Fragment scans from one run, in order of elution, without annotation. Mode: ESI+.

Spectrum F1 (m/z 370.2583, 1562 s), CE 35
171.132 3
275.205 20
292.271 100
334.273 3
352.147 84

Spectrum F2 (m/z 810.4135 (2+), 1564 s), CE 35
308.197 3
456.169 3
665.832 8
666.661 7
680.078 47
681.067 11
722.650 14
723.539 4
727.720 3
728.421 3
736.593 100
737.587 20
788.155 17
789.105 4
793.104 4
793.762 5
794.484 2
801.808 24
802.581 6
994.338 4
995.410 2
1065.479 9
1066.398 4
1164.498 19
1165.517 13
1166.551 3
1221.477 8
1222.507 5

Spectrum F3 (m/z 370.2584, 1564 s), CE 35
171.142 3
275.220 21
292.271 100
293.263 3
334.245 3
352.216 90

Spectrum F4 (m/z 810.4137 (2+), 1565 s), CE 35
308.223 2
456.248 3
665.842 7
666.475 6
667.122 2
679.838 31
680.564 28
681.597 3
722.391 8
723.100 9
727.836 4
736.597 100
737.572 25
788.114 16
789.167 5
793.158 5
794.058 4
801.800 27
802.618 4
994.417 4
1065.466 9
1066.446 5
1164.426 17
1165.540 13
1166.520 4
1221.480 6
1222.547 6
1223.659 2

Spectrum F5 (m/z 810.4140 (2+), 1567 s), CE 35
308.156 2
538.156 2
666.068 12
667.208 3
679.861 35
680.541 27
681.545 4
722.311 5
723.054 9
727.703 3
728.599 3
736.619 100
737.601 15
787.797 8
788.572 11
793.174 7
794.108 4
801.364 4
801.992 11
994.335 3
995.379 3
1065.414 8
1066.437 5
1164.433 20
1165.542 13
1166.543 3
1221.467 9
1222.548 5

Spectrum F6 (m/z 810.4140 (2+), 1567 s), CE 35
308.288 4
456.229 3
538.339 3
665.848 11
666.600 11
671.777 3
680.063 68
681.020 15
722.634 16
723.526 3
727.774 3
736.423 100
737.125 66
738.145 8
787.933 16
788.611 13
793.245 7
794.119 5
801.874 43
994.402 7
995.499 3
1065.445 12
1066.471 7
1164.457 25
1165.495 16
1166.504 6
1221.486 11
1222.573 7

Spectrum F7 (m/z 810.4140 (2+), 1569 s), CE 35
308.271 4
439.199 3
538.250 4
665.858 10
666.546 9
680.128 73
681.140 15
722.625 21
723.582 4
727.640 3
736.356 85
737.243 100
787.890 13
788.595 14
792.892 5
793.640 5
801.827 41
802.515 10
994.449 6
995.393 3
1065.445 12
1066.528 7
1164.470 29
1165.534 17
1166.513 7
1221.459 11
1222.495 10
1223.631 4

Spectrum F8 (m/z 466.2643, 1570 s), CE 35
137.127 6
154.125 5
162.877 3
177.139 4
217.085 4
223.008 2
240.749 8
259.247 6
269.115 5
276.887 4
294.803 100
299.161 4
317.108 5
330.050 12
421.669 6
425.382 2
431.104 4
447.898 5
456.692 4

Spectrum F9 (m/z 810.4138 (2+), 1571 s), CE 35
308.242 5
439.225 4
665.828 11
666.579 13
680.130 91
681.199 17
722.432 12
723.175 11
727.761 5
728.561 5
736.348 100
737.064 96
738.111 11
787.877 17
788.573 18
793.223 9
794.143 5
801.855 44
802.552 6
994.356 7
1065.437 13
1066.460 6
1164.484 38
1165.480 22
1166.485 9
1221.470 12
1222.501 9
1223.592 4

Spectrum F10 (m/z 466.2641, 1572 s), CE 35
150.116 5
154.015 4
163.084 4
173.068 2
187.116 4
199.000 3
222.898 6
241.092 11
259.073 51
269.228 4
270.200 2
277.174 4
287.005 3
295.107 100
301.270 3
312.330 4
312.947 4
317.132 16
329.955 17
361.300 2
411.467 4
420.276 3
430.978 8
443.087 2
447.873 12
448.539 12
456.991 10
457.664 3

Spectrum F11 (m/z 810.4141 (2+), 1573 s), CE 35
456.190 3
665.843 8
666.570 7
680.060 54
681.012 12
722.389 9
723.109 9
727.668 4
736.582 100
737.571 16
788.041 17
788.974 4
793.227 6
794.048 3
801.381 3
801.998 13
994.374 4
995.492 2
1065.490 10
1066.490 4
1164.520 19
1165.517 10
1166.584 5
1221.487 8
1222.590 4
1223.635 2

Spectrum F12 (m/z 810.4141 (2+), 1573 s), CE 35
308.278 4
456.225 4
555.292 4
666.072 18
667.025 5
671.553 3
680.130 80
681.149 15
722.321 11
723.003 10
723.640 4
727.611 4
736.359 87
737.137 100
787.857 16
788.587 15
793.200 8
793.857 5
801.923 49
994.477 7
995.487 4
1065.434 12
1066.529 7
1164.407 31
1165.484 19
1166.549 8
1221.501 12
1222.592 7

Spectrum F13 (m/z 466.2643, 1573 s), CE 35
145.006 3
153.953 2
163.018 4
177.043 3
211.053 2
222.963 4
240.258 2
240.928 10
251.229 3
257.749 4
258.820 42
269.269 5
293.880 4
295.054 100
299.155 2
313.046 9
317.071 5
330.049 20
425.195 3
430.094 4
430.865 3
448.218 10
452.396 3

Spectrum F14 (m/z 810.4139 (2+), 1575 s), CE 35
308.232 2
456.250 2
666.116 13
667.062 3
679.850 27
680.589 30
681.439 3
722.660 12
723.607 3
727.798 4
736.615 100
737.627 21
788.051 17
788.985 4
793.565 6
801.798 22
802.561 7
994.357 4
1065.462 7
1066.473 4
1164.489 18
1165.529 11
1166.500 4
1221.642 7
1222.601 5
1223.558 2

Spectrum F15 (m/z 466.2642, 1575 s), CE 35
137.167 11
145.118 3
153.884 5
163.051 3
168.934 3
177.145 4
198.912 2
222.957 4
240.817 10
259.127 30
269.153 3
286.230 2
294.195 11
295.049 100
299.058 4
312.755 10
316.969 19
330.131 25
334.094 2
395.457 2
412.042 6
413.442 3
420.203 3
430.976 4
448.053 9
448.724 3
449.494 3
457.034 7

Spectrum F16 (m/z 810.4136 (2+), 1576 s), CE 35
308.175 2
666.115 11
667.004 3
680.098 47
681.113 8
722.645 10
723.613 2
727.807 4
735.978 3
736.737 100
738.027 4
788.119 14
789.024 3
793.193 6
794.033 3
801.391 3
802.020 12
994.409 4
995.443 2
1065.441 8
1066.448 3
1164.465 18
1165.486 10
1166.521 3
1221.609 6
1222.549 4
1223.514 2

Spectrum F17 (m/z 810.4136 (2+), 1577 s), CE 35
308.282 4
456.194 4
665.817 7
666.628 14
680.110 72
680.893 11
681.581 8
722.615 16
723.648 5
727.698 5
736.320 87
737.106 100
738.085 9
787.869 12
788.820 19
793.095 7
794.445 5
801.806 38
802.534 12
994.418 6
1065.429 11
1066.469 6
1164.453 25
1165.457 16
1166.605 7
1221.470 10
1222.606 8
1223.655 4

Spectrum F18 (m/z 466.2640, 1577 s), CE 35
145.040 2
154.156 4
241.121 6
259.132 18
269.241 3
294.880 100
312.913 4
317.154 11
330.081 16
370.208 4
416.119 3
416.721 3
421.211 2
431.262 3
448.208 11
451.266 5

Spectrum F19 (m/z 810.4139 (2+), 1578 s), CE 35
308.184 5
456.309 4
666.112 18
667.031 6
679.857 49
680.572 43
681.560 4
722.356 12
723.132 14
727.700 6
736.373 100
737.120 97
788.071 23
789.147 10
793.255 9
794.194 5
801.689 17
802.488 4
994.375 6
995.361 4
1065.398 12
1066.536 8
1164.477 33
1165.549 18
1166.499 7
1221.515 12
1222.487 6
1223.475 5

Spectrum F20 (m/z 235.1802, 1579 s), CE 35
86.071 100
87.038 6
166.070 6

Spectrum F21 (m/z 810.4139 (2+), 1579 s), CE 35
308.201 3
456.256 3
626.238 3
665.670 9
666.534 13
671.178 3
680.069 74
680.998 15
722.585 17
723.589 7
736.299 86
737.093 100
787.803 8
788.493 18
793.416 7
794.212 3
801.763 36
802.422 12
994.350 3
995.447 3
1065.459 13
1066.455 7
1164.475 29
1165.537 16
1166.417 6
1221.556 10
1222.534 8
1223.414 3

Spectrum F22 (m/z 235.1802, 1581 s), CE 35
86.035 100
87.062 6
166.062 5

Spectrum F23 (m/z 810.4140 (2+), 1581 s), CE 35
308.302 4
456.297 4
666.081 24
667.046 4
680.100 83
681.057 20
722.618 21
723.601 4
727.695 5
728.534 4
736.399 88
737.076 100
738.063 9
787.837 12
788.512 21
793.198 10
794.137 7
801.391 6
802.046 44
994.447 7
995.426 4
1065.415 11
1066.432 9
1164.469 28
1165.477 20
1166.537 7
1221.468 13
1222.561 8

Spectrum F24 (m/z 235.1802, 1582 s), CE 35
86.036 100
87.080 7
166.086 7

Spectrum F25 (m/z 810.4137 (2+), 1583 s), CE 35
666.135 22
667.250 5
671.563 4
680.079 75
681.066 22
722.410 15
723.029 8
723.680 4
727.942 6
736.365 91
737.075 100
738.059 12
787.823 12
788.458 15
789.211 4
793.296 7
794.194 6
801.829 47
802.641 11
994.404 7
1065.447 14
1066.490 8
1164.455 32
1165.520 18
1166.545 7
1221.528 12
1222.570 7
1223.528 4

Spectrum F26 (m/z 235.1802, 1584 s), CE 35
86.056 100
87.046 6
166.157 6

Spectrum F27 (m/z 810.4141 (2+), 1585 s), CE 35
456.214 2
666.140 11
667.200 3
680.083 48
681.031 11
722.631 13
723.621 3
727.716 2
736.613 100
737.589 21
780.293 2
788.161 18
789.110 3
793.064 3
793.802 4
801.776 26
802.581 6
994.344 4
995.525 2
1065.428 9
1066.438 4
1164.484 20
1165.534 11
1166.533 4
1221.576 7
1222.508 4

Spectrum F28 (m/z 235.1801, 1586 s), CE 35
86.017 100
87.100 5
166.133 5

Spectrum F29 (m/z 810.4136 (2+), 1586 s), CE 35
308.320 4
666.082 10
666.968 3
679.802 26
680.517 32
681.508 4
722.617 12
723.498 3
727.577 3
728.371 2
736.625 100
737.723 22
788.077 15
788.989 3
793.219 5
794.094 5
801.377 4
802.024 32
994.410 4
995.409 2
1065.439 8
1066.513 6
1164.441 21
1165.527 14
1166.511 4
1221.513 8
1222.544 5
1223.589 2

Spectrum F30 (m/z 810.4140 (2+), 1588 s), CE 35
308.219 5
439.189 3
456.168 4
665.826 11
666.599 20
680.088 80
681.071 18
722.676 17
723.634 4
727.824 5
728.491 3
736.406 100
737.052 89
737.952 6
787.855 13
788.510 15
793.344 11
794.365 5
801.914 23
994.352 6
995.493 4
1065.403 16
1066.404 8
1164.466 30
1165.499 20
1166.513 6
1221.557 10
1222.589 7

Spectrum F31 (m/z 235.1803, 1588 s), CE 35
86.029 100
87.074 6
166.031 5

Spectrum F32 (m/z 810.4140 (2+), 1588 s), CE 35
308.226 4
456.121 4
665.893 13
666.558 12
671.590 4
680.087 77
681.139 16
722.402 12
723.072 13
727.719 6
728.585 4
736.419 97
737.158 100
788.107 25
789.126 7
793.166 7
793.897 4
801.827 37
802.628 9
994.448 6
995.458 4
1065.425 11
1066.490 7
1164.505 31
1165.563 18
1166.555 5
1221.517 12
1222.611 9

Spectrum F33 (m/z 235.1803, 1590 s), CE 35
86.047 100
87.018 6
166.041 5

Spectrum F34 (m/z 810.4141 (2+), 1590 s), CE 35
308.214 6
456.232 4
665.865 14
666.571 13
671.451 4
679.811 41
680.506 52
681.568 8
722.410 11
723.053 15
727.683 4
736.402 100
737.065 97
738.098 9
788.113 27
789.055 8
793.327 5
793.984 6
801.825 43
802.565 12
994.442 7
1065.399 12
1066.486 7
1164.430 33
1165.508 20
1166.526 9
1221.509 12
1222.603 8

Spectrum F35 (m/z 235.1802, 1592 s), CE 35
86.037 100
87.066 6
166.048 5

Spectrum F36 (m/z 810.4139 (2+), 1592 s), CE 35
308.157 3
456.193 3
538.321 2
665.905 11
666.588 5
680.067 50
681.097 12
722.647 13
723.563 5
727.783 3
736.593 100
737.524 24
788.099 17
789.010 4
793.199 5
793.827 3
801.357 4
801.971 26
994.428 5
995.504 3
1065.364 7
1066.402 5
1164.491 18
1165.516 12
1166.586 5
1221.483 9
1222.494 5
1223.460 3

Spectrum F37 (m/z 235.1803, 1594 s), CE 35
86.047 100
87.089 5
166.116 4

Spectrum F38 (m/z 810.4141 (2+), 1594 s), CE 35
308.211 3
439.144 2
666.076 13
680.045 48
681.034 12
722.662 12
723.569 3
727.564 2
736.623 100
737.629 20
780.215 2
788.142 17
789.234 3
792.719 3
793.612 6
801.815 28
802.587 7
994.361 5
995.392 2
1065.441 7
1066.426 5
1067.510 2
1164.514 18
1165.506 11
1166.537 4
1221.553 8
1222.550 5
1223.537 2

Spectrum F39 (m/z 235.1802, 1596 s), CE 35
86.047 100
87.135 5
166.075 5

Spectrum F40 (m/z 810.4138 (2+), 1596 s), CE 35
308.200 4
456.234 3
665.855 15
666.561 12
679.844 46
680.581 48
681.549 5
722.603 19
723.589 8
728.241 5
736.339 100
737.089 96
738.054 9
788.075 28
789.001 6
792.773 4
793.641 9
801.800 38
802.519 11
994.372 7
995.396 3
1065.428 13
1066.471 8
1164.434 31
1165.507 20
1166.483 8
1221.481 12
1222.490 10

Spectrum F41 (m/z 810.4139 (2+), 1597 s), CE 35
308.180 4
456.159 4
626.297 3
666.136 23
667.156 5
679.844 47
680.603 49
681.495 3
722.456 12
723.131 10
727.473 3
728.100 5
736.379 100
737.127 96
788.089 26
789.011 5
793.534 9
801.831 20
994.377 7
995.417 3
1065.517 14
1066.485 8
1164.533 36
1165.514 18
1166.471 6
1221.579 13
1222.586 11
1223.503 3

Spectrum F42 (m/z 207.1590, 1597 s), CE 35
89.029 31
101.098 3
133.089 55
145.035 33
151.032 100
166.980 4
189.122 3

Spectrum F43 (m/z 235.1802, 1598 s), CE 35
86.049 100
87.062 6
166.143 6

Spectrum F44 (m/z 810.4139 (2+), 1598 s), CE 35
308.161 3
456.174 3
666.123 16
667.003 4
679.819 24
680.526 48
681.418 3
722.439 6
723.149 12
727.945 4
736.721 100
737.503 31
787.812 3
788.695 14
793.289 4
794.046 4
801.758 21
802.363 36
803.009 6
994.403 4
995.365 4
1065.459 7
1066.430 8
1164.428 16
1165.552 22
1166.563 5
1221.542 6
1222.530 8

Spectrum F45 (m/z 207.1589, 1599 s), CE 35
89.021 32
101.019 2
133.076 58
145.065 33
151.033 100
166.952 3

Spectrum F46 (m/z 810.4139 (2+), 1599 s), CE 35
308.155 4
439.020 4
456.286 5
665.890 15
666.562 13
679.851 58
680.588 51
681.451 8
722.704 25
728.298 6
736.304 100
736.936 87
737.544 39
788.085 23
789.149 6
793.233 11
794.109 5
801.794 30
994.481 8
1065.479 16
1066.467 8
1164.473 41
1165.560 24
1166.503 9
1221.453 18
1222.590 10
1223.604 7
1358.595 4

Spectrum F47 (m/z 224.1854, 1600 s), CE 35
207.076 100

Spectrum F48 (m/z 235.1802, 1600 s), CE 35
86.050 100
87.080 44
151.060 6
166.059 48

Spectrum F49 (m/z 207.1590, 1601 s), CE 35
89.026 29
101.086 2
133.010 53
145.023 36
151.014 100

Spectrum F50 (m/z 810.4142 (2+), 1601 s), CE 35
308.244 3
456.259 2
666.128 12
667.009 2
671.247 2
680.071 50
681.059 9
722.344 9
722.961 6
723.579 3
727.873 3
736.599 100
737.579 14
788.124 17
789.045 2
792.924 3
793.698 4
801.779 10
994.452 4
995.443 2
1065.436 8
1066.473 4
1164.419 19
1165.520 12
1166.537 5
1221.456 8
1222.535 6

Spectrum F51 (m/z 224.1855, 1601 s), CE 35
207.061 100

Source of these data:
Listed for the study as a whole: Jatropha curcas, blank sample
Instrument: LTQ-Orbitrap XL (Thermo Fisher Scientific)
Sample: tissue: fruit; organism: Jatropha curcas; isolate: KDRI2022_SE15_JC0002; dev stage: stage 2
Dataset: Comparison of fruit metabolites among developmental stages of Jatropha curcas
